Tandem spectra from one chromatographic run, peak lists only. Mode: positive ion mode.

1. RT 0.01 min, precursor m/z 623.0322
125.9874;45
287.9445;49
289.9432;68
331.9535;133
333.9509;47
351.9590;101
353.9539;59
393.9700;247
413.9753;160
415.9712;136
455.9857;206
457.9834;64
475.9950;214
477.9903;396
540.0062;999
541.0114;127
558.0145;306
623.0329;918

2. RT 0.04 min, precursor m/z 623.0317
289.9425;62
290.9258;47
291.9356;47
331.9532;128
351.9601;82
393.9698;196
395.9668;54
413.9721;154
415.9691;151
455.9869;204
457.9813;66
475.9940;220
477.9880;391
478.9802;62
540.0048;999
541.0101;134
558.0155;305
623.0319;922

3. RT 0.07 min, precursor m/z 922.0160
237.1120;54
301.1320;56
367.1938;51
512.8734;57
588.8992;51
622.0266;111
677.9760;101
922.0150;999

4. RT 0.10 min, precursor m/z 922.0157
219.0817;53
256.9925;46
269.1356;44
301.1501;47
643.9969;43
922.0088;999

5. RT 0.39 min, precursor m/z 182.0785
95.0441;479
100.0722;51
107.0443;242
108.0753;47
109.0709;226
119.0165;69
119.0447;999
120.0496;136
121.0682;79
123.0396;636
135.0835;56
136.0712;782
137.0730;118
137.1055;147
147.0431;135
148.0341;99
152.0815;54
166.0519;56

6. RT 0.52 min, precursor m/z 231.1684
100.0700;999
101.0734;109
132.0966;315
142.0806;68
229.1536;44

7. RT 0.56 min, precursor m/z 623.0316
269.9371;54
287.9421;90
289.9438;123
290.9289;67
331.9512;143
351.9553;84
353.9470;57
393.9712;244
413.9758;157
415.9704;148
455.9868;230
457.9873;71
475.9914;241
477.9899;367
540.0046;999
541.0107;106
558.0172;306
623.0322;839

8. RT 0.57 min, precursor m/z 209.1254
123.0853;69
135.0833;51
136.0979;51
137.1018;112
149.1004;291
150.0532;120
150.1075;103
151.0899;53
154.0694;112
163.1236;57
164.1259;48
167.1118;62
168.0928;57
179.1228;53
180.0344;55
191.1169;157
192.0996;74
209.1269;999

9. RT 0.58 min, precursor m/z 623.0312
289.9427;123
329.9597;63
331.9506;163
351.9568;97
353.9482;62
373.9634;65
393.9669;249
413.9748;205
415.9734;155
455.9868;195
457.9799;67
475.9932;240
477.9893;409
478.9836;74
540.0071;999
541.0042;112
558.0134;350
623.0307;840

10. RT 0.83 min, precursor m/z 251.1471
98.0551;68
110.0673;236
111.0628;43
120.0755;50
125.0656;128
136.0630;46
149.1069;42
166.0543;54
167.1149;227
178.1297;86
185.1006;40
194.1230;72
195.1110;999
237.1296;42
251.1453;62

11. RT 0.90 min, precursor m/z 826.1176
146.0607;58
188.0674;575
189.0714;72
205.0923;119
540.0099;46
622.0292;999
623.0359;229

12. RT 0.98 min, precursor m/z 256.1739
98.0524;280
121.0714;52
125.0714;68
127.0793;71
138.0486;50
152.1020;127
153.1101;58
167.0890;55
167.1145;201
168.1097;69
169.1291;612
195.0601;67
195.1084;791
196.1159;190
197.1264;999
198.1291;135
211.1326;73
256.1737;124

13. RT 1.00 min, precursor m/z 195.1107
98.0543;999
107.0488;59
108.0819;59
110.0518;53
121.0251;59
133.0699;122
134.0898;65
135.0408;187
135.0893;134
136.0733;68
137.0510;130
149.1039;93
151.0794;89
151.1190;107
175.0935;65
177.1084;70
193.1335;58
195.1083;999

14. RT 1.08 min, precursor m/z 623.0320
287.9455;57
289.9410;74
329.9538;59
331.9508;112
351.9594;96
393.9707;266
395.9648;56
413.9789;177
415.9675;129
455.9865;232
457.9821;74
475.9958;219
477.9897;400
478.9732;49
540.0042;999
541.0105;121
558.0193;321
623.0324;948

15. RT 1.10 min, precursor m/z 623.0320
269.9388;54
289.9421;77
331.9539;122
351.9612;111
373.9591;57
393.9712;282
395.9700;54
413.9755;158
415.9728;165
455.9872;193
457.9832;57
475.9928;266
477.9879;435
540.0074;999
541.0051;121
558.0153;363
559.0240;57
623.0311;876

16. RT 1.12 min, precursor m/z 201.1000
100.0704;811
101.0728;178
112.0378;42
112.0716;68
114.0570;95
123.0773;38
123.1111;37
136.0587;116
156.0779;66
157.0723;49
160.0610;72
166.0916;33
170.0622;37
173.0301;59
173.0676;153
181.1080;35
199.1444;87
201.0985;999

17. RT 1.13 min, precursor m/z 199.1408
95.0552;57
99.0341;50
100.0697;999
111.0859;43
112.0693;108
114.0586;112
116.9387;56
124.0685;59
134.0901;50
152.0952;41
154.0879;62
156.0232;43
156.0777;53
160.0626;49
165.0985;49
173.0704;445
186.0770;64
199.1394;185

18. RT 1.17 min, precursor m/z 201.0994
100.0712;572
101.0686;45
112.0721;91
114.0384;69
134.0584;67
136.0603;42
144.0738;41
153.1328;45
154.0894;50
156.0857;55
160.0616;83
167.0983;62
167.1165;40
168.1236;51
173.0665;432
184.0752;61
199.1428;98
201.0973;999

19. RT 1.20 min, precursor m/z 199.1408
95.0525;62
100.0722;999
101.0778;51
111.0747;51
112.0722;108
115.0072;72
118.0616;53
126.0869;62
134.0550;76
151.0862;65
153.1311;62
154.0750;115
160.0594;139
166.0948;104
173.0091;86
173.0676;359
197.1238;83
199.1411;299

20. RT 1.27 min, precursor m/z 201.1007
100.0686;283
101.0748;41
107.0470;30
112.0732;93
114.0648;81
119.0426;61
123.0747;44
124.0716;30
130.0630;42
134.0429;55
134.0632;63
144.0558;42
154.0817;37
156.0737;52
158.1276;35
173.0653;399
174.0694;52
201.0992;999

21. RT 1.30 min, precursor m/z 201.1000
98.0495;35
100.0709;256
101.0758;27
107.0459;35
112.0732;38
114.0604;110
117.0549;22
119.0442;52
134.0539;39
136.0673;26
141.0995;23
154.0789;26
156.0780;40
160.0529;35
173.0702;318
174.0871;42
199.1430;25
201.0984;999

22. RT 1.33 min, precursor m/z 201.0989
100.0695;430
101.0752;60
108.0668;44
112.0566;39
112.0712;52
119.0468;69
134.0550;71
136.0635;51
153.1371;47
154.0772;53
156.0640;38
160.0642;72
173.0690;332
174.0782;48
182.1001;40
186.0837;45
199.1437;46
201.1000;999

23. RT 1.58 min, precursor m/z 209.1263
149.1033;999
150.1057;73
163.1192;80
165.1241;43
178.0966;89
191.1170;325
209.1245;252

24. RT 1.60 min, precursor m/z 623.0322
269.9365;56
287.9442;67
289.9421;73
331.9513;102
351.9601;68
393.9715;238
395.9677;51
413.9752;149
415.9734;143
455.9887;203
457.9830;73
475.9960;233
477.9894;409
478.9850;63
540.0054;999
541.0119;127
558.0181;343
623.0319;968

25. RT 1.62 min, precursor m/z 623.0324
269.9344;76
287.9462;67
289.9442;64
291.9385;59
331.9523;151
333.9515;55
351.9581;97
393.9699;258
413.9768;171
415.9731;173
455.9883;194
457.9815;58
475.9921;241
477.9884;439
540.0058;999
541.0118;147
558.0158;384
623.0329;946

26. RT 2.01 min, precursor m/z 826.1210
175.1147;70
188.0686;796
189.0658;69
203.1168;41
205.0956;214
540.0178;46
558.0287;42
622.0333;999
623.0110;143
684.5248;50

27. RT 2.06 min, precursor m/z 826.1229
146.0559;110
175.1144;79
188.0203;47
188.0687;641
189.0766;72
205.0939;180
540.0057;43
621.9239;112
622.0260;999
622.9261;48
623.0146;134
623.0404;129

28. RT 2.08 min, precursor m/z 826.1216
146.0557;82
175.1126;89
188.0686;804
189.0749;105
205.0960;160
206.1026;50
540.0077;58
621.8618;41
622.0245;999
622.9861;79
623.0366;187

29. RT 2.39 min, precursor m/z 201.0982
96.1062;31
100.0697;172
107.0426;83
112.0697;33
114.0621;163
117.0505;33
119.0398;75
123.0641;31
134.0546;82
136.1097;49
156.0775;58
160.0542;39
161.0964;34
168.1023;51
173.0684;353
174.0657;45
187.0837;35
201.0998;999

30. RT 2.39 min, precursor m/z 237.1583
120.0558;125
120.0780;123
121.0674;83
123.0893;239
125.0148;319
134.0883;87
136.0670;94
137.1032;610
138.1044;148
149.0638;71
149.1033;102
151.1194;416
152.1274;72
165.0508;87
180.0846;93
193.1189;66
205.1022;86
237.1583;999

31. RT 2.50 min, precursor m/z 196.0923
98.0328;502
100.0746;895
111.0772;507
115.0468;398
135.0461;999
136.0405;704
138.0487;415
141.0375;376
149.0996;388
150.0999;398
151.0385;388
151.1235;453
155.0663;557
165.0951;366
166.1223;442
167.0702;458
180.0885;371

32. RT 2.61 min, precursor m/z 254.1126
120.0749;21
121.0642;20
136.0753;21
140.0628;19
183.0850;28
183.1066;19
193.0900;26
193.1289;20
195.0683;27
207.0931;27
208.1083;294
209.1122;42
210.1117;35
211.1487;23
237.1026;25
241.0774;28
241.1059;61
254.1140;999

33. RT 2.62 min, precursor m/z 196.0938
100.0670;87
103.0468;681
104.0491;113
105.0656;69
107.0444;127
120.0740;999
121.0732;151
131.0403;58
135.0377;151
135.0911;88
136.0547;54
136.1070;58
137.0607;50
141.0686;73
144.0322;53
148.0578;52
152.0719;84
187.0975;63

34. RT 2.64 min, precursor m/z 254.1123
111.0633;74
125.0647;64
138.0610;78
165.0986;134
167.0729;59
183.1140;64
193.0838;164
195.0694;89
206.0867;60
208.1091;999
209.1077;142
210.0828;60
210.1266;77
211.1218;73
213.0863;171
223.1450;71
226.1063;68
241.1093;290

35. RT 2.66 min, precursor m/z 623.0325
289.9423;67
331.9555;92
333.9512;54
351.9574;108
353.9530;46
373.9598;45
393.9693;209
413.9745;163
415.9720;125
455.9893;185
457.9798;86
475.9923;233
477.9900;401
478.9931;60
540.0054;999
541.0120;118
558.0168;335
623.0312;937

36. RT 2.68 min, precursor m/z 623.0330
289.9436;94
329.9543;49
331.9500;125
333.9455;49
351.9595;99
352.9443;49
393.9694;249
413.9786;160
415.9726;135
455.9875;201
457.9770;56
475.9960;256
477.9890;404
478.9857;50
540.0054;999
541.0074;125
558.0157;325
623.0328;873

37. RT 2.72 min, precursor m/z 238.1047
119.0399;229
120.0506;74
120.0739;45
123.0895;116
125.0087;52
135.0826;65
136.0363;95
136.0704;999
137.0550;363
137.1040;70
138.0614;93
147.0418;65
147.0909;49
154.0774;49
179.0665;172
180.0702;47
196.0660;56
196.0891;108

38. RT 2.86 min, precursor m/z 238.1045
103.0484;116
120.0769;999
121.0795;108

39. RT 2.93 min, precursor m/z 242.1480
111.0498;999
112.0502;44
151.1186;100
157.0565;343
158.0567;45
178.1061;42
179.1112;182
181.1368;65
194.1290;60

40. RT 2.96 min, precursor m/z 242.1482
95.0574;55
99.0754;68
109.0717;55
111.0495;999
112.0558;112
123.0458;56
125.0084;113
130.0649;62
130.0834;60
140.1404;57
147.0818;78
151.1134;65
157.0585;406
161.1013;63
166.0847;89
179.1152;145
182.0948;58
213.0691;52

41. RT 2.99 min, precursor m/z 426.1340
100.0684;181
184.0976;57
227.1137;80
228.0981;79
238.0784;99
240.0898;110
241.0907;124
255.1118;999
256.0982;379
257.0877;98
266.0822;182
267.0850;85
268.0778;127
274.0320;87
283.1068;958
284.0905;350
285.0957;65
327.0737;148

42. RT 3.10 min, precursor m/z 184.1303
121.0960;52
133.0090;76
149.0399;72
151.0206;201
166.1213;121
167.0541;290
167.1044;51
168.0529;68
169.0309;999
170.0310;155
171.0280;41
184.1266;89

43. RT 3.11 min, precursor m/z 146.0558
114.9909;110
117.0511;812
118.0187;64
118.0584;999
119.0566;278
122.9902;97
133.0037;294
143.0635;156
144.0733;156

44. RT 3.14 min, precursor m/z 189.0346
133.0100;79
151.0218;178
167.0524;136
169.0317;999
170.0328;97

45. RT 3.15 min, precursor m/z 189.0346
133.0088;53
149.0422;48
151.0205;135
167.0545;177
169.0305;999
170.0286;92

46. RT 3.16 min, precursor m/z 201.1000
100.0670;17
107.0433;26
110.0683;12
119.0436;48
133.0468;20
134.0552;67
135.0591;15
160.0578;20
173.0663;276
173.1053;18
174.0758;33
201.0997;999

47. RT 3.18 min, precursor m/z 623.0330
125.9859;61
289.9423;99
290.9290;59
331.9537;128
351.9543;93
393.9673;215
395.9658;59
413.9750;139
415.9738;177
455.9893;243
457.9800;86
475.9902;217
477.9868;375
540.0042;984
541.0117;104
558.0168;356
559.0255;58
623.0320;999

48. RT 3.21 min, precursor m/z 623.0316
125.9855;62
269.9312;50
289.9427;94
290.9232;55
331.9528;100
351.9554;91
353.9524;60
393.9699;208
413.9764;153
415.9717;127
455.9844;180
457.9839;74
475.9925;211
477.9897;392
540.0059;999
541.0076;127
558.0152;328
623.0309;985

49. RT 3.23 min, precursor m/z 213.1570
100.0690;71
113.0270;89
114.0855;173
126.0854;64
140.1388;999
141.1426;211
168.1328;124
179.1034;41
185.1590;171

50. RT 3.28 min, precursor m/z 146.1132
96.0433;419
109.0494;459
114.9984;550
117.0522;999
118.0632;711
119.0561;575
121.0520;434
133.0044;741
144.0817;358

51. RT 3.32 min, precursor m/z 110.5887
95.0550;999
96.0648;500
107.0729;480
108.0676;961
109.0674;898

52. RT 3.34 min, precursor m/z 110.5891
108.0640;999

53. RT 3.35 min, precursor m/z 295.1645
119.0458;176
120.0774;447
121.0599;125
136.0454;328
136.0723;999
137.0529;148
138.0504;124
140.0709;120
152.0438;103
156.0733;101
165.0626;152
166.0491;99
182.1576;144
183.0811;101
189.0892;102
192.1448;166
249.1522;135
295.1642;151

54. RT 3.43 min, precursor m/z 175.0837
95.0607;43
103.0468;226
104.0513;45
117.0506;52
118.0602;186
120.0698;56
121.0663;82
122.0810;126
123.0825;80
130.0598;999
131.0620;179
135.0819;72
140.0312;47
147.0709;45
150.0546;45
156.0701;48
157.0749;420
158.0757;103

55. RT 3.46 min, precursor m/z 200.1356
100.0682;111
110.0639;107
114.0234;65
114.0616;999
115.0571;55
133.0544;76
137.0890;50
156.0786;223
157.0805;131
169.0847;159
170.0869;85
173.0651;118
174.1012;143
183.0862;167
184.0849;88
185.0939;50
194.0725;61
198.0921;89

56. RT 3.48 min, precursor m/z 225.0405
105.0627;61
109.0693;32
119.0412;24
124.0370;28
130.0843;28
149.1044;83
150.1084;27
153.0568;25
156.0771;34
165.0975;25
169.0308;36
190.9936;57
199.0890;36
207.0339;51
209.0106;50
214.9773;24
223.1456;30
225.0404;999

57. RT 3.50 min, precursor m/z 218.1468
110.0659;120
129.0981;86
130.0815;403
131.0773;137
144.0768;126
147.1084;112
154.0660;90
168.0768;138
169.0857;866
170.0901;292
174.0714;261
175.0925;290
176.0878;116
183.1040;112
198.0884;219
199.0925;97
215.1134;155
216.1184;999

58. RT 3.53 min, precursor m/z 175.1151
103.0427;78
108.0329;100
116.0653;60
118.0651;68
120.0546;82
121.0734;178
130.0583;215
131.0618;102
134.0526;81
134.0919;84
136.0455;62
136.0966;69
147.0637;999
148.0789;192
149.1035;60
156.0625;70
158.0618;71
159.0578;87

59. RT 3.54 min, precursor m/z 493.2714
114.0629;104
126.0156;205
129.0977;73
183.1184;68
189.1224;111
197.1303;97
209.1321;82
215.1331;73
245.0956;73
252.1708;74
275.1691;69
350.2428;376
351.2540;76
368.2588;256
369.2426;73
475.2691;306
476.2630;115
493.2711;999

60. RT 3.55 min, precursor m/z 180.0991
103.0482;534
104.0499;45
120.0754;999
121.0627;59
121.0788;102

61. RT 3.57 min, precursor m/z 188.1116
100.0727;192
121.9634;169
129.0998;179
130.0635;211
130.0831;447
147.1096;131
148.0709;150
158.0722;132
158.0912;158
160.0753;162
167.0532;154
169.0909;123
174.0891;182
175.1092;169
176.0761;118
183.1467;220
186.0428;118
186.1006;999

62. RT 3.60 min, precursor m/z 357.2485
124.0691;129
142.0803;292
156.0783;80
156.0992;143
170.0732;95
175.1115;82
179.0841;90
179.1216;96
207.0905;112
207.1141;131
224.1380;119
229.1546;358
230.1496;93
242.1302;97
242.1510;124
243.1366;111
298.1770;98
357.2461;999

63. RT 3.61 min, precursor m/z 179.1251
103.0488;180
120.0760;999
121.0605;63
121.0782;76
152.0658;137

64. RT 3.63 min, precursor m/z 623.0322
289.9413;69
331.9548;89
351.9607;94
393.9675;251
413.9732;176
415.9714;153
455.9888;209
457.9852;72
475.9939;225
477.9867;415
513.3010;69
540.0071;999
541.0047;117
558.0178;314
561.2979;87
620.3311;67
621.3227;73
623.0306;843

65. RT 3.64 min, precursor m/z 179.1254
96.0748;42
103.0493;213
120.0752;999
121.0601;74
121.0806;100
122.0586;41
124.0677;61
152.0661;124
162.1192;72
169.0893;49
177.1380;55

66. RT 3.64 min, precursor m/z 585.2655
126.0174;15
199.1461;14
217.1556;27
244.0975;24
459.2620;18
460.2479;331
461.2544;99
462.2521;28
585.2648;999

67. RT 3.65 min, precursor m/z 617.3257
103.1191;47
199.1449;66
243.0982;44
475.9841;66
477.9747;63
482.2336;53
492.3083;233
493.3119;172
494.3112;46
540.0083;198
558.0264;82
585.2699;65
586.2690;69
599.2770;58
599.3234;84
600.3202;126
606.3508;56
617.3250;999

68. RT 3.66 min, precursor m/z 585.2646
199.1486;24
217.1541;54
244.0970;56
370.1761;22
459.2756;21
460.2516;454
461.2537;148
462.2502;50
585.2640;999

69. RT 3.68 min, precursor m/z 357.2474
124.0710;238
128.0617;64
129.0960;88
142.0814;108
156.0971;72
168.0884;164
169.0895;67
173.1237;109
179.1153;70
198.1204;60
201.1190;84
207.1067;104
224.1430;70
229.1514;332
242.1455;241
243.1534;53
270.1787;93
357.2478;999

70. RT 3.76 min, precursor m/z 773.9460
337.2501;151
338.2539;43
462.2657;999
463.2690;297
464.2682;92
480.2759;417
481.2797;126
498.2869;282
499.2886;83
516.2971;98

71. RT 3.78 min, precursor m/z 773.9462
337.2505;152
338.2539;41
462.2652;999
463.2694;295
464.2676;90
480.2759;412
481.2790;124
498.2868;261
499.2901;81
516.2964;101

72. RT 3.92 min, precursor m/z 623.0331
208.1780;121
287.9445;59
289.9413;69
290.9270;65
331.9517;113
351.9584;93
393.9694;212
413.9773;155
415.9696;121
455.9885;191
457.9860;74
462.2647;83
475.9935;243
477.9883;372
540.0043;969
541.0081;111
558.0161;318
623.0314;999

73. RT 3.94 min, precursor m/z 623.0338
289.9422;74
290.9264;46
329.9557;47
331.9522;121
351.9593;87
393.9689;210
395.9703;55
413.9760;154
415.9690;154
455.9875;219
457.9792;61
475.9926;204
477.9894;384
540.0055;955
541.0098;108
558.0176;340
559.0203;52
623.0317;999

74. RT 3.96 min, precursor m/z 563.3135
217.1548;14
221.1395;11
222.1459;12
437.3151;18
438.2994;280
439.3047;84
440.3071;14
462.2638;13
563.3131;999

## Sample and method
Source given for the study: animalia
Mass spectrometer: maXis
Preparation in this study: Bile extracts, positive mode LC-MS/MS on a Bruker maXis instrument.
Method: positive mode LC-MS/MS, maXis
Material: bile
Dataset: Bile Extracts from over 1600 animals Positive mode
